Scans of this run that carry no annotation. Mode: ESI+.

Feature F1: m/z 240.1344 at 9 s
240.1355 : 100 / 223.1432 : 2 / 223.1133 : 7 / 223.0997 : 2 / 198.1285 : 5 / 198.1048 : 2 / 198.0857 : 7 / 180.9756 : 3 / 180.1164 : 2 / 180.1031 : 2 / 177.0580 : 7 / 164.0950 : 8 / 156.0937 : 3 / 156.0746 : 3 / 149.0220 : 7 / 127.0881 : 52 / 106.0422 : 2 / 85.0398 : 25

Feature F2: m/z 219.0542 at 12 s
203.1345 : 6 / 159.0258 : 31 / 158.9893 : 14 / 133.0947 : 1 / 119.0811 : 1 / 99.0074 : 1 / 98.9717 : 100 / 71.9507 : 3 / 54.9864 : 6

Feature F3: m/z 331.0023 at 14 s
314.1335 : 36 / 271.9312 : 3 / 270.9290 : 1 / 270.8976 : 2 / 254.9835 : 19 / 252.9860 : 39 / 211.0513 : 2 / 210.9765 : 3 / 206.0814 : 10 / 205.0738 : 5 / 176.9809 : 41 / 174.9852 : 17 / 150.0208 : 21 / 149.0169 : 30 / 98.9807 : 100 / 92.0556 : 14 / 91.0513 : 20 / 80.9718 : 3

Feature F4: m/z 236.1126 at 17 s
219.1286 : 3 / 219.1051 : 3 / 219.0812 : 5 / 194.1175 : 3 / 194.0841 : 5 / 180.1276 : 2 / 180.1012 : 6 / 179.0982 : 2 / 159.0583 : 100 / 158.0058 : 5 / 152.0769 : 2 / 134.9821 : 3 / 113.0552 : 5 / 99.0388 : 3 / 98.9729 : 4 / 74.9298 : 3 / 57.0717 : 2 / 57.0326 : 2

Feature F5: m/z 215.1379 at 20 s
198.1227 : 18 / 197.1193 : 4 / 180.0628 : 4 / 179.0959 : 3 / 173.1208 : 100 / 173.0840 : 8 / 156.0791 : 5 / 155.0743 : 5 / 154.9692 : 19 / 133.0969 : 3 / 131.0768 : 42 / 127.0799 : 2 / 114.0295 : 4 / 113.9460 : 21 / 113.0284 : 4 / 89.0319 : 28 / 86.0569 : 5 / 69.9585 : 2

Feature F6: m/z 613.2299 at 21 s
613.2291 : 54 / 530.9800 : 50 / 515.0121 : 13 / 514.8699 : 14 / 448.9782 : 83 / 433.0112 : 15 / 416.8902 : 7 / 366.9766 : 13 / 334.8917 : 7 / 292.8777 : 8 / 284.9710 : 100 / 268.9987 : 26 / 236.9174 : 7 / 218.9410 : 6 / 202.9690 : 26 / 186.9939 : 10 / 136.9402 : 7 / 120.9653 : 8

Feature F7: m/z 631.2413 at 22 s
613.2275 : 63 / 548.9536 : 75 / 532.9850 : 41 / 532.8204 : 100 / 530.8638 : 32 / 513.2133 : 76 / 466.9469 : 100 / 450.8097 : 25 / 448.9762 : 24 / 302.9476 : 74 / 299.1402 : 45 / 294.8741 : 37 / 292.8751 : 55 / 286.9782 : 27 / 234.9123 : 38 / 138.9374 : 26 / 136.9412 : 41 / 114.8934 : 27

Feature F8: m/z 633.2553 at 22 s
633.2500 : 100 / 615.2459 : 5 / 551.2269 : 5 / 551.1714 : 5 / 535.0264 : 7 / 534.8077 : 7 / 333.1438 : 11 / 332.8869 : 8 / 300.9442 : 7 / 299.1395 : 5 / 292.8758 : 8 / 270.8367 : 6 / 234.9158 : 11 / 218.9424 : 5 / 206.9925 : 6 / 136.9430 : 6 / 114.8921 : 7 / 112.8930 : 5

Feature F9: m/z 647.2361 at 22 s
564.9229 : 77 / 548.9527 : 100 / 548.7838 : 76 / 529.2017 : 54 / 482.9201 : 42 / 466.9452 : 76 / 464.9513 : 70 / 450.8213 : 62 / 302.9352 : 54 / 300.9510 : 59 / 294.8722 : 74 / 292.8711 : 72 / 234.9156 : 66 / 220.9398 : 67 / 218.9393 : 59 / 138.9387 : 71 / 136.9411 : 86 / 112.8939 : 43

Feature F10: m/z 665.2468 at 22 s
665.2540 : 100 / 647.2202 : 71 / 637.8882 : 16 / 567.1682 : 16 / 546.7816 : 23 / 529.2033 : 26 / 469.1961 : 26 / 458.8921 : 17 / 387.0995 : 29 / 333.1142 : 18 / 332.8914 : 24 / 321.0002 : 23 / 310.8440 : 14 / 292.8714 : 32 / 270.8228 : 21 / 218.9453 : 17 / 136.9400 : 26 / 112.8963 : 20

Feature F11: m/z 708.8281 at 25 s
708.8257 : 56 / 626.8163 : 1 / 610.9140 : 3 / 610.8470 : 100 / 528.8786 : 1 / 528.8492 : 10 / 513.0214 : 2 / 512.8717 : 66 / 430.8686 : 8 / 414.8976 : 36 / 332.8946 : 48 / 316.9216 : 48 / 234.9157 : 49 / 218.9429 : 16 / 136.9398 : 21

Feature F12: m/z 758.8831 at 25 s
758.8818 : 100 / 660.9086 : 29 / 594.8770 : 14 / 578.8992 : 56 / 562.9285 : 24 / 496.8966 : 18 / 480.9261 : 59 / 464.9568 : 14 / 414.8985 : 10 / 398.9196 : 20 / 383.0023 : 6 / 332.8869 : 7 / 316.9199 : 45 / 300.9470 : 32 / 292.8806 : 4 / 234.9190 : 15 / 218.9409 : 19 / 136.9398 : 15

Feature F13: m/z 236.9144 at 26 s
236.9164 : 40 / 176.8781 : 2 / 159.0368 : 3 / 138.9375 : 100 / 136.9402 : 46 / 98.9741 : 3

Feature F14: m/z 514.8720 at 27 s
514.8730 : 52 / 497.3334 : 29 / 454.8532 : 14 / 416.8904 : 13 / 390.7206 : 13 / 356.8619 : 84 / 334.9000 : 36 / 319.1032 : 29 / 236.9153 : 51 / 234.9155 : 38 / 176.8741 : 100 / 138.9395 : 29 / 136.9362 : 4

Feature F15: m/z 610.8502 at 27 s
566.8901 : 20 / 414.8856 : 52 / 332.8981 : 100 / 136.9750 : 10 / 136.9362 : 5 / 112.8990 : 4

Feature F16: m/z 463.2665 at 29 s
463.2703 : 61 / 446.1214 : 5 / 430.0750 : 3 / 376.2634 : 11 / 342.0180 : 4 / 88.1128 : 100

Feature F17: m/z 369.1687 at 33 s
369.1735 : 100 / 333.2813 : 2 / 324.9965 : 10 / 323.0173 : 5 / 309.0881 : 7 / 309.0571 : 12 / 279.0157 : 7 / 279.0002 : 4 / 249.1065 : 4 / 185.0923 : 2 / 164.9599 : 2 / 147.0627 : 5 / 105.0719 : 20 / 105.0646 : 4 / 69.0383 : 2

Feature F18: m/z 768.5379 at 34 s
768.5370 : 22 / 751.5083 : 11 / 393.2854 : 51 / 376.2592 : 100

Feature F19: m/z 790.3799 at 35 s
790.3823 : 2 / 415.2185 : 100 / 414.2151 : 92 / 412.8986 : 2 / 404.2082 : 22 / 387.1805 : 33 / 281.1107 : 1 / 267.1232 : 3 / 121.0645 : 1 / 105.0695 : 2

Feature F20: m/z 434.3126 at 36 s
434.3118 : 100 / 417.2842 : 3 / 417.2169 : 86 / 416.1993 : 3 / 399.2315 : 3 / 376.2521 : 2 / 374.2432 : 6 / 283.1511 : 3 / 282.1374 : 3 / 137.0865 : 6 / 136.0833 : 8 / 135.0804 : 10 / 121.0908 : 6 / 120.0886 : 16 / 119.0862 : 22 / 107.0885 : 3 / 69.0351 : 2 / 59.0636 : 13

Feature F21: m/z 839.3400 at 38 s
839.3304 : 16 / 464.3655 : 10 / 463.3604 : 8 / 453.1678 : 100 / 451.7387 : 2 / 425.1396 : 20

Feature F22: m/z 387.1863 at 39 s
387.1905 : 100 / 331.1305 : 89 / 275.0682 : 9 / 267.1223 : 1 / 231.0771 : 5 / 227.0470 : 3 / 175.0152 : 33 / 121.0647 : 3 / 119.0498 : 1 / 105.0707 : 21 / 83.0502 : 1

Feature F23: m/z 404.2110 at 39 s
404.2150 : 10 / 387.1917 : 100 / 331.1304 : 66 / 275.0679 : 7 / 267.1223 : 3 / 231.0780 : 4 / 227.0470 : 1 / 175.0150 : 18 / 121.0654 : 4 / 105.0703 : 6

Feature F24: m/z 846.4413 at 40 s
846.4413 : 31 / 786.1772 : 3 / 432.2380 : 42 / 430.8845 : 1 / 415.2130 : 100 / 397.1884 : 4 / 295.1220 : 1 / 281.1411 : 4 / 135.0809 : 3 / 119.0838 : 12

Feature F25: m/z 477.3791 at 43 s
477.3792 : 100 / 475.8775 : 1 / 460.3626 : 1 / 460.2076 : 1 / 459.3502 : 1 / 441.3301 : 1 / 376.2608 : 1 / 282.0595 : 1 / 102.1281 : 24 / 88.1137 : 1 / 60.0853 : 1

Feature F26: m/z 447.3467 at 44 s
447.3425 : 13 / 430.8949 : 3 / 429.3405 : 2 / 429.3303 : 6 / 411.3228 : 2 / 391.1581 : 2 / 388.1936 : 2 / 387.1921 : 100 / 353.1824 : 2 / 346.0148 : 2 / 332.1329 : 4 / 331.1303 : 70 / 275.0681 : 5 / 269.1922 : 2 / 231.0764 : 3 / 227.0456 : 2 / 175.0147 : 17 / 165.0302 : 2

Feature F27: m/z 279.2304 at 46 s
279.2296 : 8 / 262.1561 : 3 / 219.1116 : 3 / 219.0898 : 17 / 219.0517 : 18 / 205.0828 : 6 / 201.0448 : 45 / 178.0730 : 4 / 177.0463 : 5 / 177.0078 : 4 / 173.0493 : 6 / 159.0666 : 3 / 159.0317 : 73 / 158.9966 : 53 / 149.0224 : 73 / 121.0253 : 3 / 98.9761 : 100 / 54.9896 : 2

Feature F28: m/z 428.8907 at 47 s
428.8880 : 100 / 411.3319 : 3 / 369.1838 : 8 / 369.0056 : 15 / 346.0246 : 7 / 324.9102 : 5 / 318.9218 : 51 / 313.1205 : 22 / 208.9720 : 2 / 208.9514 : 49 / 110.9796 : 2 / 110.9731 : 1 / 98.9866 : 46 / 80.9748 : 2 / 75.0004 : 2

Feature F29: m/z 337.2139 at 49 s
319.2897 : 16 / 319.2660 : 12 / 319.2330 : 9 / 319.1916 : 30 / 295.2034 : 9 / 279.0929 : 6 / 277.2157 : 14 / 277.1803 : 9 / 277.0758 : 6 / 276.9983 : 6 / 254.1290 : 11 / 232.9478 : 8 / 216.9483 : 100 / 214.9925 : 8 / 213.9920 : 8 / 194.0953 : 33 / 170.0975 : 7 / 84.0829 : 6

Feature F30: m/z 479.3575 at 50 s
479.3602 : 100 / 462.3261 : 2 / 462.2836 : 2 / 462.2305 : 6 / 462.1937 : 4 / 461.3310 : 4 / 461.2721 : 4 / 461.2039 : 2 / 419.0977 : 1 / 397.1243 : 12 / 373.2895 : 3 / 372.1083 : 2 / 358.9563 : 5 / 341.1118 : 2 / 296.9824 : 2 / 277.2250 : 2 / 216.9470 : 4 / 88.1129 : 16

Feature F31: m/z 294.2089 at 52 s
294.2102 : 62 / 277.2295 : 3 / 277.1799 : 40 / 252.1713 : 4 / 221.1165 : 100 / 210.1222 : 3 / 203.1062 : 25 / 193.1247 : 3 / 179.1064 : 7 / 175.1090 : 6 / 165.0547 : 13 / 161.0952 : 54 / 157.0501 : 3 / 137.0586 : 6 / 133.1010 : 4 / 123.0461 : 3 / 115.0781 : 3 / 57.0727 : 4

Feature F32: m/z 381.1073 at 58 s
381.1106 : 100 / 363.2945 : 2 / 321.2310 : 4 / 321.1358 : 7 / 321.1080 : 2 / 320.9828 : 6 / 280.1589 : 5 / 276.9906 : 4 / 261.0240 : 3 / 260.9538 : 13 / 259.0007 : 2 / 239.1293 : 6 / 216.9405 : 4 / 214.9881 : 7 / 214.9625 : 2 / 200.9765 : 4 / 172.9437 : 10 / 154.9314 : 7

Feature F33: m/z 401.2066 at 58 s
401.2073 : 100 / 341.2133 : 11 / 341.1083 : 26 / 341.0868 : 26 / 340.9820 : 8 / 312.1848 : 8 / 300.2011 : 8 / 296.9585 : 19 / 281.0698 : 5 / 280.9455 : 6 / 280.9252 : 14 / 280.8450 : 5 / 217.0054 : 4 / 214.9595 : 7 / 192.9680 : 10 / 89.1170 : 27 / 88.1135 : 69 / 59.0626 : 51

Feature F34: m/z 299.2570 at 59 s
281.2496 : 100 / 263.2385 : 16 / 253.2516 : 5 / 245.2277 : 10 / 243.0619 : 51 / 239.1337 : 7 / 239.0220 : 5 / 207.1717 : 4 / 193.1610 : 5 / 187.0019 : 89 / 180.9753 : 4 / 163.1496 : 6 / 153.0085 : 6 / 133.0998 : 4 / 130.9383 : 75 / 96.9525 : 12 / 95.0879 : 4 / 69.0709 : 7

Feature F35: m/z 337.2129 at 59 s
337.2152 : 100 / 295.2144 : 7 / 295.1814 : 3 / 277.2075 : 2 / 276.9930 : 3 / 276.9338 : 10 / 256.9608 : 4 / 254.1514 : 7 / 236.1450 : 13 / 223.1659 : 3 / 216.9468 : 24 / 215.0308 : 4 / 214.9899 : 2 / 193.1120 : 7 / 182.0908 : 3 / 174.9341 : 2 / 152.0463 : 5 / 149.1089 : 2

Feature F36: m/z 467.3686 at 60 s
467.3706 : 90 / 450.0928 : 9 / 449.3611 : 56 / 449.3140 : 11 / 431.3546 : 100 / 430.3783 : 5 / 413.3401 : 37 / 407.1644 : 56 / 403.3532 : 20 / 395.3357 : 5 / 389.3423 : 16 / 371.2038 : 5 / 347.1717 : 9 / 347.1495 : 35 / 317.2447 : 7 / 295.2314 : 5 / 279.2293 : 12 / 173.1264 : 5

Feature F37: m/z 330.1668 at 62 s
313.3074 : 2 / 313.2350 : 5 / 313.2168 : 3 / 313.1446 : 72 / 239.0714 : 9 / 217.1912 : 1 / 207.0301 : 1 / 205.0852 : 39 / 149.0227 : 100 / 121.0292 : 3 / 98.9834 : 4 / 91.0547 : 47 / 65.0382 : 2

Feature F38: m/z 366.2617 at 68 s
366.2649 : 32 / 349.2757 : 8 / 349.1917 : 2 / 331.2742 : 2 / 324.1931 : 3 / 313.2463 : 2 / 306.1685 : 2 / 283.1280 : 2 / 279.0913 : 7 / 265.1661 : 2 / 265.1472 : 12 / 265.1276 : 2 / 223.1043 : 1 / 198.1242 : 2 / 181.0600 : 2 / 138.0257 : 2 / 88.1130 : 100 / 88.0741 : 2

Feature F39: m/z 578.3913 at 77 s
578.3925 : 17 / 561.2693 : 2 / 520.3371 : 100 / 502.3438 : 2 / 502.3233 : 6 / 457.1978 : 1 / 451.1655 : 2 / 184.0726 : 12 / 104.1074 : 2

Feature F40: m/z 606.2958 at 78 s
606.2962 : 100 / 588.2760 : 1 / 558.3076 : 1 / 547.2261 : 31 / 546.2679 : 2 / 546.2373 : 2 / 546.1037 : 2 / 545.2399 : 1 / 545.1838 : 6 / 545.1575 : 2 / 521.3269 : 2 / 487.3286 : 1 / 472.2082 : 1 / 104.1078 : 4

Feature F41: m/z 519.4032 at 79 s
502.3338 : 42 / 501.4009 : 89 / 483.3751 : 41 / 465.3706 : 30 / 460.2451 : 91 / 459.1570 : 60 / 405.2990 : 90 / 403.3533 : 71 / 399.1971 : 47 / 389.3377 : 37 / 314.2841 : 100 / 269.2169 : 31 / 229.1950 : 21 / 213.1646 : 21 / 184.0677 : 45 / 163.1470 : 18 / 146.9792 : 34 / 104.1055 : 22

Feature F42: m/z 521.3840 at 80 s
519.6898 : 3 / 503.3334 : 58 / 444.2565 : 3 / 338.2776 : 5 / 258.1092 : 3 / 185.0768 : 30 / 184.0734 : 100 / 124.9992 : 6 / 105.1109 : 6 / 104.1073 : 22 / 86.0978 : 4

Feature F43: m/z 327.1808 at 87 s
327.1775 : 12 / 310.2194 : 4 / 310.1842 : 2 / 285.1743 : 6 / 267.1933 : 3 / 267.1620 : 100 / 251.0459 : 8 / 250.9979 : 42 / 233.0377 : 5 / 229.1024 : 2 / 215.0252 : 8 / 174.9925 : 38 / 155.0821 : 3 / 153.0678 : 4 / 152.0585 : 4 / 146.9288 : 2 / 98.9846 : 54 / 80.9745 : 3

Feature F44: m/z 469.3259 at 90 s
469.3301 : 100 / 451.3927 : 5 / 451.3729 : 11 / 433.3729 : 67 / 415.3540 : 67 / 409.2419 : 3 / 405.3739 : 12 / 397.3518 : 18 / 387.3464 : 4 / 367.3955 : 4 / 367.3535 : 6 / 349.3500 : 9 / 349.1711 : 21 / 333.2746 : 4 / 291.2473 : 6 / 291.2295 : 19 / 135.1204 : 4 / 97.1041 : 5

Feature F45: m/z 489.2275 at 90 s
489.2238 : 100 / 454.3551 : 9 / 429.2552 : 34 / 429.1610 : 6 / 406.2074 : 5 / 369.1711 : 16 / 369.0124 : 18 / 282.8665 : 5 / 249.1094 : 18 / 239.1638 : 4 / 229.1172 : 4 / 211.1285 : 4 / 211.0656 : 9 / 209.1295 : 4 / 167.0371 : 5 / 119.0476 : 18 / 111.0537 : 3 / 105.0708 : 62

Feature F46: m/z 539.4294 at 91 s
539.4293 : 39 / 522.4172 : 19 / 521.4189 : 100 / 504.4113 : 6 / 503.4039 : 43 / 503.3715 : 5 / 486.4016 : 5 / 485.4106 : 5 / 479.1782 : 4 / 467.3823 : 8 / 457.4064 : 5 / 393.3782 : 4 / 391.3535 : 23 / 379.2828 : 8 / 375.2229 : 5 / 345.2943 : 4 / 343.2660 : 3 / 217.1592 : 4

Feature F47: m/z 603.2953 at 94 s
603.2971 : 68 / 571.2925 : 2 / 545.3377 : 3 / 543.3789 : 1 / 543.3502 : 1 / 543.2301 : 2 / 530.3574 : 3 / 521.3273 : 1 / 518.3203 : 100 / 504.3298 : 1 / 482.2215 : 1 / 459.2904 : 1 / 459.2477 : 40 / 439.2044 : 1 / 420.2863 : 2 / 313.2719 : 3 / 146.9790 : 1 / 104.1066 : 5

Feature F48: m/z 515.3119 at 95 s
515.3120 : 100 / 485.7706 : 5 / 478.3258 : 11 / 478.2638 : 2 / 475.2191 : 2 / 455.1577 : 2 / 431.1910 : 5 / 419.2527 : 2 / 419.2083 : 2 / 359.2173 : 1 / 346.9796 : 1 / 316.9527 : 2 / 313.2807 : 3 / 313.2637 : 1 / 240.0982 : 2 / 162.9465 : 2 / 104.1073 : 9 / 86.0980 : 1

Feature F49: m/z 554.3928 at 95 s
554.3936 : 12 / 496.3402 : 100 / 478.3324 : 7 / 184.0724 : 12 / 104.1074 : 2

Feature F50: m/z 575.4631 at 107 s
575.4717 : 100 / 557.4980 : 2 / 557.4726 : 3 / 557.4512 : 21 / 557.3931 : 4 / 557.3547 : 2 / 545.3740 : 2 / 543.4310 : 2 / 539.4498 : 11 / 519.2557 : 2 / 515.3184 : 2 / 515.1791 : 2 / 485.2764 : 5 / 463.3475 : 3 / 461.3697 : 7 / 389.3389 : 3 / 320.1998 : 2 / 279.2380 : 3

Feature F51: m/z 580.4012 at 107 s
522.3540 : 100 / 520.2967 : 1 / 504.3494 : 5 / 440.2477 : 11 / 439.7493 : 4 / 439.2996 : 1 / 388.7031 : 2 / 356.2247 : 2 / 319.1968 : 3 / 271.1056 : 2 / 184.0721 : 20 / 104.1066 : 3

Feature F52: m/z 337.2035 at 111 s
320.2885 : 5 / 319.1968 : 100 / 254.1495 : 10 / 236.1227 : 4 / 225.0395 : 8 / 216.9468 : 4 / 194.9982 : 5 / 185.0178 : 4 / 182.9963 : 6 / 170.9986 : 11 / 165.0194 : 8 / 156.9817 : 6 / 148.9892 : 3 / 139.1219 : 2 / 122.9829 : 8 / 119.0138 : 3 / 109.1021 : 3 / 84.0824 : 2

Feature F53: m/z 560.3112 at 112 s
560.3101 : 100 / 530.2646 : 1 / 507.4298 : 1 / 501.2588 : 3 / 501.2504 : 3 / 501.2260 : 10 / 374.2079 : 1 / 104.1104 : 3

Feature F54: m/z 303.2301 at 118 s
303.2297 : 100 / 285.2202 : 20 / 267.2144 : 7 / 261.0930 : 5 / 213.1599 : 5 / 205.1241 : 4 / 203.1761 : 7 / 187.1448 : 5 / 185.1478 : 4 / 183.1205 : 5 / 175.1502 : 12 / 133.0986 : 6 / 131.0830 : 4 / 129.0777 : 3 / 129.0662 : 4 / 93.0671 : 10 / 91.0564 : 3 / 67.0586 : 7

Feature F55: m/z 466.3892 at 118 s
449.3635 : 49 / 431.3796 : 14 / 431.3489 : 100 / 413.3722 : 7 / 413.3464 : 52 / 413.3219 : 9 / 403.3556 : 78 / 403.3315 : 13 / 389.3456 : 13 / 389.3254 : 11 / 337.2715 : 7 / 333.2451 : 7 / 299.2735 : 6 / 291.2411 : 6 / 283.2444 : 8 / 279.2375 : 15 / 163.1499 : 9 / 67.0584 : 7

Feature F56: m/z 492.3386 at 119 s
492.3451 : 100 / 490.8049 : 2 / 475.4025 : 3 / 475.3932 : 2 / 475.3768 : 15 / 475.2937 : 25 / 451.3128 : 3 / 439.3501 : 9 / 436.1603 : 4 / 419.2311 : 12 / 363.1735 : 14 / 363.1532 : 3 / 307.1035 : 5 / 251.1978 : 7 / 251.0430 : 3 / 195.1372 : 3 / 181.1272 : 3 / 135.1157 : 3

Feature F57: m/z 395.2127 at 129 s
377.2348 : 7 / 377.2035 : 15 / 354.2336 : 9 / 354.1900 : 46 / 335.1869 : 16 / 313.1683 : 100 / 296.2017 : 8 / 295.2028 : 12 / 295.1879 : 11 / 257.1077 : 10 / 199.0239 : 12 / 195.0660 : 11 / 187.0309 : 7 / 185.0149 : 6 / 173.0099 : 10 / 170.9924 : 18 / 158.9971 : 10 / 156.9770 : 13

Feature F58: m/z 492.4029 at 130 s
492.3967 : 78 / 475.3801 : 100 / 475.2948 : 100 / 475.1927 : 6 / 457.3820 : 12 / 457.3647 : 12 / 439.3591 : 19 / 429.3694 : 8 / 421.3438 : 9 / 419.2327 : 61 / 363.1734 : 78 / 341.2451 : 5 / 307.1140 : 40 / 251.2013 : 29 / 251.0469 : 23 / 223.1701 : 17 / 215.1836 : 5 / 81.0724 : 5

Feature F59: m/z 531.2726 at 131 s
531.2727 : 100 / 495.3383 : 1 / 472.2877 : 4 / 471.1649 : 3 / 411.1908 : 5 / 397.2012 : 3 / 397.1845 : 2 / 342.3250 : 6 / 307.1191 : 2 / 295.2216 : 1 / 289.1487 : 6 / 263.1327 : 3 / 237.1620 : 2 / 235.1562 : 2 / 235.1414 : 2 / 133.0643 : 7 / 119.1088 : 2 / 119.0853 : 36

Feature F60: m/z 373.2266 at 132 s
356.2718 : 3 / 356.1213 : 5 / 355.2300 : 27 / 355.2038 : 9 / 338.2995 : 16 / 338.2699 : 13 / 313.2086 : 2 / 295.2266 : 7 / 295.1929 : 100 / 284.2637 : 11 / 264.2759 : 4 / 264.2403 : 22 / 137.1315 : 2 / 136.1457 : 3 / 136.1210 : 3 / 124.1221 : 4 / 109.0971 : 2 / 81.0703 : 2

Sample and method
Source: Homo sapiens
Material: plasma
Title: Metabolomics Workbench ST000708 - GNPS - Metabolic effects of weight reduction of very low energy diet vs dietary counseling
